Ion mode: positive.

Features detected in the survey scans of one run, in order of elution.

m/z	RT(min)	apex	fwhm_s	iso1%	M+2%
578.703	0.79	1.5e2	2	-	-
862.593	0.79	1.0e2	2	-	-
940.588	0.79	9.0e1	4	-	-
252.877	0.79	7.7e1	2	-	-
972.549	0.79	7.6e1	4	-	-
1027.545	0.81	7.5e1	4	-	-
1041.541	0.81	6.2e1	3	-	-
628.688	0.83	1.8e2	4	-	-
949.518	0.83	1.8e2	3	-	-
590.717	0.83	1.7e2	5	-	-
808.597	0.83	1.7e2	3	-	-
792.629	0.83	1.5e2	5	-	-
527.735	0.83	1.5e2	4	-	-
1010.517	0.83	1.1e2	3	-	-
810.600	0.83	1.0e2	3	-	-
1151.429	0.83	8.5e1	3	-	-
310.902	0.83	6.1e1	4	-	-
104.353	0.84	2.0e2	4	-	-
185.027	0.84	1.9e2	5	-	-
105.108	0.84	1.6e2	6	-	-
104.401	0.84	9.1e1	3	-	-
648.659	0.84	6.9e1	4	-	-
483.904	0.84	6.4e1	3	-	-
120.063	0.85	1.4e2	11	-	-
270.194	0.85	1.1e2	3	-	-
382.954	0.85	8.1e1	4	-	-
214.054	0.85	1.5e2	3	-	-
159.073	0.85	1.0e2	6	-	-
425.859	0.85	7.7e1	3	-	-
176.100	0.85	6.1e1	11	-	-
102.053	0.86	1.0e2	11	-	-
203.047	0.86	5.4e1	5	-	-
249.032	0.87	1.0e2	7	-	-
457.105	0.88	1.2e2	2	-	-
302.021	0.90	6.7e1	3	-	-
482.017	0.90	2.2e2	3	-	-
365.094	0.91	2.3e2	4	-	-
614.908	0.91	2.0e2	3	-	-
616.908	0.91	8.7e1	2	-	-
247.039	0.91	7.1e1	6	-	-
